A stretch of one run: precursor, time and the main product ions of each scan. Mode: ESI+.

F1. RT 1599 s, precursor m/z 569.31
MAJOR [> 33 %]	523.035	551.063	551.791
MODERATE [8–33 %]	276.273	329.271	407.191	419.211	423.227	424.502	438.039	441.786	444.244	445.307	466.552	481.476	487.993	495.468	496.420	507.462	509.263	511.230	525.387	526.118	532.943	537.295	538.334	550.239	552.690
MINOR [≤ 8 %]	295.304	317.118	330.893	391.084	497.171	510.258	517.165	518.750

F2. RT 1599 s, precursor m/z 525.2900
MAJOR [> 33 %]	481.126	507.268	508.156
MODERATE [8–33 %]	339.036	343.040	345.065	349.134	353.334	370.429	387.383	393.117	415.292	435.285	437.201	451.166	455.348	456.230	465.153	479.107	482.419	489.148	497.253	498.391	506.539
MINOR [≤ 8 %]	308.360	319.985	351.087	352.194	419.234	423.266	430.970	438.234	456.963	468.050	496.258	503.354

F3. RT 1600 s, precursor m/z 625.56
MAJOR [> 33 %]	373.186	551.496	581.260	607.082
MODERATE [8–33 %]	364.340	369.301	371.405	377.332	390.696	414.238	425.243	430.213	456.356	497.008	499.488	521.856	557.271	562.411	563.172	564.445	565.215	566.244	567.140	567.983	568.595	569.220	579.237	582.274	589.069	590.052	593.239	608.158
MINOR [≤ 8 %]	359.068	443.142	461.215	495.834

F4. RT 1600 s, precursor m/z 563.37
MAJOR [> 33 %]	505.365	545.122
MODERATE [8–33 %]	313.050	341.350	345.158	374.176	375.137	389.121	417.506	483.054	485.409	502.400	504.458	506.460	515.143	517.066	519.171	520.184	521.208	526.923	534.743	535.400	536.219	545.799	546.359
MINOR [≤ 8 %]	291.164	328.961	376.201	407.203	429.480	481.423	487.117	501.384	509.236	528.341	531.206

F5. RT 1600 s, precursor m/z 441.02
MAJOR [> 33 %]	422.132	423.177
MODERATE [8–33 %]	226.902	257.238	269.021	308.979	342.250	345.037	353.241	356.320	368.325	369.011	378.418	380.299	381.236	383.041	395.199	396.082	397.082	397.911	405.033	410.342
MINOR [≤ 8 %]	217.036	239.077	252.289	254.039	285.081	295.127	296.346	325.151	385.411	391.008	394.210	399.207	400.261	413.292

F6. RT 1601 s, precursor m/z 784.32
MAJOR [> 33 %]	368.981	405.243	419.911	426.232	449.284	473.392	528.552	534.465	612.726	626.891	666.312	681.449	716.028	720.533	748.241	752.306	765.296	766.570
MODERATE [8–33 %]	372.283	401.926	404.009	423.154	447.113	457.202	514.253	517.160	524.372	533.309	553.877	591.233	664.196	703.025	722.495	728.873	738.204	740.028

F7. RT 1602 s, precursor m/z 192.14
MAJOR [> 33 %]	150.040	164.164	174.091	175.085
MODERATE [8–33 %]	108.956	109.901	119.075	122.002	133.046	133.956	135.132	136.041	147.124	148.076	151.190	177.074
MINOR [≤ 8 %]	83.979	107.860	124.063	138.150	143.936	146.023	152.076	156.133	160.122	189.948

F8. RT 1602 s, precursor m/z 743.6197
MAJOR [> 33 %]	369.153	617.095	646.506	699.277	707.265	725.182
MODERATE [8–33 %]	353.031	393.360	397.270	405.478	409.225	458.209	459.433	469.406	475.393	515.173	533.258	580.038	581.620	582.167	584.114	597.484	621.583	627.429	643.030	655.502	661.118	666.128	673.076	674.966	680.752	683.289	685.269	716.686	725.701	726.424

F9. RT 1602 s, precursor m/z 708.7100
MAJOR [> 33 %]	663.352	664.416	690.286	691.225
MODERATE [8–33 %]	322.114	336.113	359.058	375.329	382.355	395.973	400.480	433.219	438.971	456.064	489.072	491.813	496.364	548.191	562.218	566.210	576.327	577.226	577.796	598.852	606.381	607.302	629.969	631.570	641.094	647.277	662.250	662.830	665.130	666.358	680.138	681.058

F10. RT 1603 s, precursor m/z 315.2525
MAJOR [> 33 %]	241.064
MODERATE [8–33 %]	184.992	259.047

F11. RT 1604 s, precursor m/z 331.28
MAJOR [> 33 %]	313.220
MODERATE [8–33 %]	314.185
MINOR [≤ 8 %]	271.159	286.125	287.277	288.284	303.092

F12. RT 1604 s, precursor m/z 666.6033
MAJOR [> 33 %]	505.329	620.156	639.158	648.042	649.374
MODERATE [8–33 %]	308.264	341.294	346.278	366.083	379.363	398.414	401.248	405.296	428.237	444.326	447.245	455.328	463.185	465.277	485.227	506.214	508.135	531.249	539.092	554.088	563.598	573.759	584.088	602.364	612.292	621.196	623.325	625.655	631.164	648.834	656.726

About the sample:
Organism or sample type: Spheciospongia vesparium
Mass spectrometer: 7T LTQ FT Ultra, Thermo Fisher Scientific
This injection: treatment: exhalent seawater; setting: near-shore hard bottom reef; method: reverse phase LC, positive ESI, FT-ICR; material: seawater dissolved organic matter extract
Dataset: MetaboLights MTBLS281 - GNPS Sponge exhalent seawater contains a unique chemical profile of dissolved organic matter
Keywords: Coral reef sea water
